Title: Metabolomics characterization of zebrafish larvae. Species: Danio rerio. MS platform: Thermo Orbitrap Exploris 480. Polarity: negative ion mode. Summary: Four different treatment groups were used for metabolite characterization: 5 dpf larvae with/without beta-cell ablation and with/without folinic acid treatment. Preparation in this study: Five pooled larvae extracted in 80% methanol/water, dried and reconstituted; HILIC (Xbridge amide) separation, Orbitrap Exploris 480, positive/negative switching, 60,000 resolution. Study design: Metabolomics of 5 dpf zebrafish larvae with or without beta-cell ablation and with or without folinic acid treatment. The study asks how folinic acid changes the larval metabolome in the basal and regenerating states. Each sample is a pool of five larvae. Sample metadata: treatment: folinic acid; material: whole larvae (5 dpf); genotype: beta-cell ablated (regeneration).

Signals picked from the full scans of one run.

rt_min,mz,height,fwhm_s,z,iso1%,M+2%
4.29,239.060,7.9e4,22,-,-,-
4.29,171.030,7.6e4,27,-,-,-
4.29,227.067,6.0e4,20,-,-,-
4.29,259.112,5.5e4,37,-,-,-
4.32,255.028,3.4e5,33,1,13,36
4.32,158.021,1.3e5,12,-,-,-
4.32,174.964,6.3e4,26,-,-,-
4.32,187.061,5.7e4,21,-,-,-
4.33,85.004,5.6e5,3,-,-,-
4.35,162.982,6.4e4,26,-,-,-
4.36,88.004,4.2e5,13,-,-,-
4.36,201.027,2.7e5,16,-,-,-
4.36,115.015,1.2e5,19,-,-,-
4.36,237.017,9.7e4,34,-,-,-
4.36,333.989,7.3e4,15,-,-,-
4.36,294.179,5.3e4,24,-,-,-
4.36,420.080,5.1e4,21,-,-,-
4.37,116.929,5.1e5,7,-,-,-
4.37,297.059,5.1e5,16,-,-,-
4.37,79.030,5.0e5,9,-,-,-
4.37,235.060,4.4e5,20,-,-,-
4.37,420.098,3.9e5,13,-,-,-
4.37,282.252,9.1e4,25,-,-,-
4.37,171.030,8.4e4,12,-,-,-
4.37,302.051,7.8e4,14,-,-,-
4.37,389.055,6.8e4,9,-,-,-
4.37,551.137,5.9e4,12,-,-,-
4.37,141.017,5.8e4,7,-,-,-
4.37,421.082,5.8e4,12,-,-,-
4.37,185.005,5.1e4,7,-,-,-
4.39,188.952,5.4e4,127,-,-,-
4.40,126.965,4.0e5,19,-,-,-
4.40,142.925,6.2e4,13,-,-,-
4.40,158.940,5.6e4,11,-,-,-
4.40,405.104,5.4e4,28,-,-,-
4.40,162.934,5.3e4,12,-,-,-
4.40,528.149,5.1e4,14,-,-,-
4.41,234.076,2.0e5,20,-,-,-
4.41,298.042,5.7e4,36,-,-,-
4.42,362.072,3.1e5,29,-,-,-
4.42,243.034,2.9e5,27,-,-,-
4.42,470.137,2.3e5,11,1,18,-
4.42,161.936,1.9e5,23,-,-,-
4.42,352.043,1.4e5,26,-,-,-
4.42,194.906,1.1e5,5,-,-,-
4.42,376.088,1.1e5,6,-,-,-
4.42,73.522,9.8e4,9,-,-,-
4.42,421.102,9.2e4,6,-,-,-
4.42,480.120,9.0e4,18,-,-,-
4.42,215.073,8.1e4,20,-,-,-
4.42,410.095,7.6e4,3,-,-,-
4.42,635.195,7.5e4,12,-,-,-
4.42,341.051,7.3e4,11,-,-,-
4.42,611.158,7.1e4,15,-,-,-
4.42,120.020,5.2e4,61,-,-,-
4.43,116.929,5.7e5,9,-,-,-
4.43,159.939,3.3e5,26,-,-,-
4.43,234.051,1.8e5,16,-,-,-
4.43,357.080,1.2e5,23,-,-,-
4.43,234.043,8.6e4,19,-,-,-
4.43,266.015,6.5e4,20,-,-,-
4.44,103.015,8.5e4,29,-,-,-
4.44,354.040,6.7e4,12,-,-,-
4.45,202.091,6.9e4,24,-,-,-
4.45,144.992,5.2e4,19,-,-,-
4.46,297.093,5.1e4,29,-,-,-
4.50,80.965,1.3e5,3,-,-,-
4.50,280.031,8.2e4,13,-,-,-
4.50,298.062,5.1e4,16,-,-,-
4.51,204.942,1.4e5,10,-,-,-
4.51,203.946,5.4e4,30,-,-,-
4.52,122.025,1.3e5,14,-,-,-
4.52,129.042,5.3e4,14,-,-,-
4.53,222.063,8.5e4,18,-,-,-
4.53,158.941,7.8e4,8,-,-,-
4.54,111.009,1.6e5,9,-,-,-
4.54,141.020,9.6e4,22,-,-,-
4.54,820.532,5.3e4,31,-,-,-
4.54,175.042,5.1e4,22,-,-,-
4.56,202.069,5.3e4,7,-,-,-
4.57,206.068,5.5e4,28,-,-,-
4.58,88.004,4.7e5,3,1,5,-
4.58,845.545,3.0e5,30,1,62,-
4.58,819.529,1.1e5,24,-,-,-
4.58,895.560,7.7e4,16,1,62,-
4.58,760.492,7.1e4,31,-,-,-
4.58,295.228,5.1e4,25,-,-,-
4.60,79.030,4.6e5,5,-,-,-
4.60,82.961,5.4e4,12,-,-,-
4.61,189.034,1.3e5,25,-,-,-
4.61,185.082,5.8e4,19,-,-,-
4.62,406.067,5.0e5,12,1,16,6
4.62,116.929,4.6e5,10,-,-,-
4.62,303.003,2.4e5,14,-,-,-
4.62,87.009,9.7e4,118,-,-,-
4.62,428.049,5.5e4,13,-,-,-
4.62,564.344,5.5e4,23,-,-,-
4.62,300.040,5.4e4,16,-,-,-
4.62,244.985,5.2e4,84,-,-,-
4.62,189.004,5.1e4,19,-,-,-
4.63,196.045,1.9e5,20,-,-,-
4.63,338.074,8.6e4,19,-,-,-
4.63,315.003,7.4e4,11,-,-,-
4.63,347.029,6.9e4,10,-,-,-
4.63,205.014,5.2e4,10,-,-,-
4.63,287.036,5.2e4,42,-,-,-
4.65,120.032,2.4e5,6,-,-,-
4.65,253.217,5.3e4,21,-,-,-
4.66,111.009,2.1e5,20,-,-,-
4.66,202.066,7.3e4,56,-,-,-
4.66,104.021,5.3e4,18,-,-,-
4.68,99.009,5.6e5,20,1,5,-
4.68,151.040,1.7e5,55,-,-,-
4.68,229.997,1.4e5,29,-,-,-
4.68,112.972,5.3e4,14,-,-,-
4.69,849.546,1.0e5,16,-,-,-
4.69,269.106,7.2e4,20,-,-,-
4.69,237.025,6.2e4,24,-,-,-
4.70,88.004,3.9e5,13,-,-,-
4.70,153.992,1.9e5,139,-,-,-
4.70,294.056,7.1e4,11,-,-,-
4.71,234.026,1.5e5,25,-,-,-
4.71,71.014,1.0e5,37,-,-,-
4.71,837.525,8.9e4,31,-,-,-
4.72,85.030,2.2e5,20,-,-,-
4.72,862.560,7.7e4,27,-,-,-
4.72,197.046,5.1e4,19,-,-,-
4.75,254.015,2.3e5,32,-,-,-
4.75,191.108,1.5e5,139,-,-,-
4.75,295.067,9.5e4,22,-,-,-
4.76,99.009,5.7e5,5,-,-,-
4.76,173.009,4.7e5,32,-,-,-
4.76,116.929,4.2e5,7,-,-,-
4.76,103.004,1.5e5,51,-,-,-
4.76,237.055,5.6e4,22,-,-,-
4.76,210.983,5.4e4,34,-,-,-
4.77,142.999,1.7e5,31,-,-,-
4.77,208.986,1.4e5,31,-,-,-
4.77,377.055,7.7e4,22,-,-,-
4.78,105.017,8.6e4,31,-,-,-
4.78,200.998,7.9e4,20,-,-,-
4.78,138.988,6.4e4,46,-,-,-
4.78,468.101,6.4e4,26,-,-,-
4.79,349.098,1.6e5,46,1,22,-
4.79,106.986,5.8e4,17,-,-,-
4.80,172.098,2.2e5,19,1,11,-
4.82,202.090,6.5e4,21,-,-,-
4.82,161.022,5.7e4,45,-,-,-
4.83,83.014,5.2e4,29,-,-,-
4.84,343.098,7.9e4,13,-,-,-
4.84,219.058,5.6e4,20,-,-,-
4.85,150.067,4.2e5,18,-,-,-
4.85,216.015,1.9e5,23,-,-,-
4.85,133.060,1.4e5,18,-,-,-
4.85,109.986,1.2e5,51,-,-,-
4.85,149.064,1.0e5,16,-,-,-
4.85,263.140,7.3e4,16,-,-,-
4.86,88.004,3.9e5,7,-,-,-
4.87,99.009,5.2e5,7,-,-,-
4.87,324.060,4.1e5,35,-,-,-
4.87,278.090,1.5e5,31,-,-,-
4.88,106.078,6.2e4,16,-,-,-
4.91,79.030,4.2e5,9,-,-,-
4.92,762.577,1.1e5,31,-,-,-
4.92,765.576,7.1e4,18,-,-,-
4.92,158.046,5.3e4,24,-,-,-
4.94,280.105,5.7e5,28,-,-,-
4.94,164.035,8.4e4,20,-,-,-
4.94,354.048,7.0e4,11,-,-,-
4.96,194.906,9.7e4,4,-,-,-
4.96,103.015,8.3e4,44,-,-,-
4.96,293.151,5.1e4,21,-,-,-
4.97,155.010,1.4e5,15,-,-,-
4.97,117.027,1.2e5,16,-,-,-
4.99,161.017,7.0e4,15,-,-,-
4.99,111.020,6.8e4,24,-,-,-
5.00,162.021,4.6e5,15,-,-,-
5.00,323.062,5.4e4,14,-,-,-
5.01,871.560,3.9e5,33,-,-,-
5.02,109.041,2.0e5,105,-,-,-
5.03,129.019,4.8e5,37,1,6,-
5.03,116.929,4.4e5,7,-,-,-
5.03,99.009,3.2e5,27,-,-,-
5.04,171.066,3.9e5,23,1,11,-
5.04,120.032,2.5e5,25,-,-,-
5.04,257.206,7.5e4,18,-,-,-
5.04,202.091,6.8e4,24,-,-,-
5.05,281.109,7.8e4,25,-,-,-
5.06,88.004,3.9e5,13,-,-,-
5.06,140.986,3.0e5,84,-,-,-
5.06,874.560,1.8e5,32,1,66,-
5.08,786.508,2.7e5,30,1,55,-
5.08,872.564,2.2e5,36,-,-,-
5.08,888.576,9.6e4,21,-,-,-
5.08,220.065,7.8e4,20,1,25,-
5.09,134.047,3.9e5,20,-,-,-
5.10,116.929,4.6e5,9,-,-,-
5.11,143.046,1.2e5,18,-,-,-
5.11,889.579,6.0e4,23,-,-,-
5.12,227.104,8.8e4,23,-,-,-
5.14,192.990,5.4e4,17,-,-,-
5.16,143.052,5.3e4,16,-,-,-
5.17,291.099,7.0e4,28,-,-,-
5.17,200.019,5.9e4,15,-,-,-
5.20,171.008,2.1e5,18,-,-,-
5.20,143.039,1.5e5,7,-,-,-
5.20,107.054,1.3e5,14,-,-,-
5.20,228.062,6.0e4,24,-,-,-
5.21,173.005,1.0e5,20,-,-,-
5.22,293.052,8.8e4,14,-,-,-
5.22,302.056,7.1e4,12,-,-,-
5.22,212.024,6.0e4,13,-,-,-
5.24,89.007,8.1e4,4,-,-,-
5.27,85.004,5.2e5,3,-,-,-
5.27,202.091,6.5e4,8,-,-,-
5.28,181.072,1.2e5,20,-,-,-
5.29,95.025,2.6e5,9,-,-,-
5.29,235.046,2.3e5,37,-,-,-
5.29,747.565,1.4e5,44,-,-,-
5.29,99.030,1.3e5,18,-,-,-
5.29,761.581,1.1e5,18,-,-,-
5.29,136.028,1.1e5,18,-,-,-
5.29,180.034,7.4e4,10,-,-,-
5.29,204.022,6.9e4,15,-,-,-
5.29,357.080,6.4e4,12,-,-,-
5.29,115.040,5.8e4,18,-,-,-
5.29,452.105,5.7e4,8,-,-,-
5.29,230.065,5.3e4,23,-,-,-
5.29,771.528,5.0e4,27,-,-,-
5.30,143.033,4.7e5,20,-,-,-
5.30,825.547,2.8e5,35,-,-,-
5.30,748.568,1.6e5,19,-,-,-
5.30,171.043,8.2e4,12,-,-,-
5.32,352.043,5.9e4,16,-,-,-
5.33,362.072,7.2e4,18,-,-,-
5.33,314.209,7.1e4,6,-,-,-
5.33,833.545,6.7e4,18,1,60,-
5.33,814.515,5.7e4,11,-,-,-
5.34,85.004,5.5e5,5,-,-,-
5.34,744.566,3.2e5,39,1,49,-
5.34,178.072,2.6e5,18,-,-,-
5.34,589.176,1.7e5,11,-,-,-
5.34,143.039,1.6e5,5,-,-,-
5.34,330.061,1.5e5,12,-,-,-
5.34,141.989,1.2e5,15,-,-,-
5.34,252.063,1.1e5,12,-,-,-
5.34,195.087,8.9e4,12,-,-,-
5.34,180.013,8.6e4,16,-,-,-
5.34,182.075,8.2e4,12,-,-,-
5.34,113.989,6.6e4,18,-,-,-
5.34,332.058,5.9e4,9,-,-,-
5.34,363.075,5.8e4,8,-,-,-
5.34,749.572,5.5e4,14,-,-,-
5.36,89.007,1.9e5,16,-,-,-
5.36,73.029,1.7e5,7,-,-,-
5.37,92.034,6.0e5,3,-,-,-
5.38,215.073,9.0e4,10,-,-,-
5.39,79.030,4.8e5,12,-,-,-
5.41,261.128,1.3e5,16,-,-,-
5.41,286.127,9.9e4,26,-,-,-
5.41,143.039,9.8e4,5,-,-,-
5.41,394.099,8.0e4,9,-,-,-
5.41,290.071,7.8e4,10,-,-,-
5.41,294.063,7.7e4,10,-,-,-
5.42,254.087,6.1e5,23,-,-,-
5.42,85.004,5.8e5,3,-,-,-
5.42,279.039,3.8e5,20,-,-,-
5.42,172.958,3.0e5,3,-,-,-
5.42,290.063,2.0e5,20,-,-,-
5.42,194.906,1.4e5,5,-,-,-
5.42,281.036,1.2e5,24,-,-,-
5.42,253.083,1.1e5,24,-,-,-
5.42,529.155,9.5e4,10,-,-,-
5.42,196.994,7.9e4,7,-,-,-
5.42,216.053,7.5e4,8,-,-,-
5.43,104.043,2.4e5,24,-,-,-
5.43,225.063,8.1e4,12,-,-,-
5.43,297.092,7.7e4,16,-,-,-
5.43,305.070,7.2e4,19,-,-,-
5.43,292.060,6.7e4,19,-,-,-
5.44,201.058,1.9e5,12,-,-,-
5.45,192.053,9.1e4,26,-,-,-
5.45,286.068,7.8e4,22,-,-,-
5.45,553.152,6.5e4,15,-,-,-
5.45,869.574,5.0e4,21,-,-,-
5.46,532.174,1.6e5,17,-,-,-
5.46,294.038,9.9e4,25,-,-,-
5.46,218.068,6.6e4,10,-,-,-
5.47,200.061,5.1e4,12,-,-,-
5.48,120.032,2.9e5,6,-,-,-
5.48,235.060,1.3e5,28,-,-,-
5.48,219.087,8.1e4,17,-,-,-
5.48,297.059,7.7e4,27,-,-,-
5.48,115.021,7.3e4,18,-,-,-
5.48,347.110,5.2e4,13,-,-,-
5.50,471.149,3.2e5,18,1,20,-
5.50,236.091,3.1e5,22,-,-,-
5.50,137.986,7.6e4,28,-,-,-
5.51,79.030,5.6e5,9,1,9,-
5.51,281.051,1.5e5,22,-,-,-
5.51,236.058,1.0e5,11,-,-,-
5.51,236.104,9.2e4,22,-,-,-
5.51,457.134,7.6e4,16,-,-,-
5.51,234.079,6.3e4,30,-,-,-
5.51,667.087,5.2e4,61,-,-,-
5.52,289.068,1.4e5,23,-,-,-
5.53,300.092,1.1e5,19,-,-,-
5.54,333.094,2.0e5,16,1,19,-
5.54,91.031,1.3e5,10,-,-,-
5.54,89.021,1.1e5,13,-,-,-
5.54,77.015,7.4e4,58,-,-,-
5.54,270.040,6.5e4,8,-,-,-
5.54,191.045,5.8e4,13,-,-,-
5.55,344.118,1.3e5,18,-,-,-
5.55,299.075,1.2e5,24,-,-,-
5.56,190.052,1.8e5,20,-,-,-
5.56,469.134,6.1e4,16,-,-,-
5.57,187.042,5.1e5,20,-,-,-
5.57,838.560,2.5e5,25,-,-,-
5.57,307.067,8.7e4,26,-,-,-
5.57,236.050,7.0e4,18,-,-,-
5.59,300.193,9.0e4,17,-,-,-
5.59,161.026,5.5e4,14,-,-,-
5.60,88.004,4.2e5,9,-,-,-
5.60,348.092,1.6e5,18,-,-,-
5.61,189.041,6.2e5,18,1,9,-
5.61,822.548,4.2e5,41,-,-,-
5.61,104.025,2.9e5,64,-,-,-
5.61,186.046,1.3e5,21,-,-,-
5.61,274.053,1.2e5,26,-,-,-
5.62,90.028,5.0e5,14,-,-,-
5.62,264.074,1.2e5,16,-,-,-
5.62,319.097,5.1e4,13,-,-,-
5.64,737.495,8.0e4,25,-,-,-
5.64,227.059,5.7e4,19,-,-,-
5.65,824.544,3.8e5,37,-,-,-
5.65,236.063,2.8e5,25,-,-,-
5.65,823.555,2.0e5,42,-,-,-
5.65,252.074,9.1e4,26,-,-,-
5.65,868.571,8.7e4,9,-,-,-
5.65,495.147,8.4e4,22,-,-,-
5.65,202.066,7.5e4,37,-,-,-
5.66,126.965,4.8e5,105,-,-,-
5.66,91.031,1.1e5,10,-,-,-
5.68,79.030,5.1e5,4,-,-,-
5.68,91.029,9.1e4,27,-,-,-
5.68,157.012,6.8e4,12,-,-,-
5.69,304.067,2.3e5,23,-,-,-
5.69,326.111,2.0e5,22,-,-,-
5.69,736.492,1.6e5,32,-,-,-
5.69,839.563,1.6e5,24,-,-,-
5.69,172.044,1.6e5,22,-,-,-
5.69,318.082,6.8e4,24,-,-,-
5.69,188.045,5.5e4,20,-,-,-
5.69,309.171,5.3e4,53,-,-,-
5.71,79.030,5.0e5,9,-,-,-
5.71,894.586,5.1e4,35,-,-,-
5.73,88.004,4.0e5,6,-,-,-
5.73,797.544,9.3e4,33,1,67,-
5.74,272.056,5.0e5,23,-,-,-
5.74,172.958,3.2e5,4,-,-,-
5.74,164.058,2.5e5,27,1,10,-
5.74,144.049,2.1e5,3,-,-,-
5.74,256.095,1.9e5,25,-,-,-
5.74,254.991,1.7e5,3,-,-,-
5.74,388.112,1.5e5,6,-,-,-
5.74,163.039,1.5e5,22,-,-,-
5.74,423.138,1.4e5,9,-,-,-
5.74,141.020,1.3e5,3,-,-,-
5.74,232.925,1.2e5,3,-,-,-
5.74,826.554,1.2e5,52,-,-,-
5.74,422.113,1.1e5,3,-,-,-
5.74,149.995,1.1e5,3,-,-,-
5.74,397.116,1.1e5,8,-,-,-
5.74,293.151,1.0e5,19,-,-,-
5.74,342.050,9.8e4,4,-,-,-
5.74,198.019,8.6e4,28,-,-,-
5.74,410.134,8.3e4,11,-,-,-
5.74,177.041,6.3e4,16,-,-,-
5.74,327.114,6.2e4,26,-,-,-
5.74,256.988,6.0e4,3,-,-,-
5.74,253.050,5.9e4,16,-,-,-
5.74,184.013,5.8e4,10,-,-,-
5.74,840.571,5.5e4,26,-,-,-
5.74,117.028,5.4e4,9,-,-,-
5.74,334.056,5.4e4,16,-,-,-
5.74,295.228,5.2e4,24,-,-,-
5.75,108.020,5.1e4,19,-,-,-
5.78,102.010,1.7e5,41,-,-,-
5.78,172.050,7.0e4,16,-,-,-
5.79,89.020,6.2e4,4,-,-,-
5.80,159.028,4.0e5,20,-,-,-
5.80,152.029,2.0e5,19,-,-,-
5.80,208.077,8.5e4,11,-,-,-
5.81,96.020,7.0e4,9,-,-,-
5.81,152.023,5.9e4,18,-,-,-
5.82,88.004,3.8e5,5,-,-,-
5.83,91.031,5.5e4,4,-,-,-
5.85,172.958,2.4e5,3,-,-,-
5.85,201.027,5.9e4,5,-,-,-
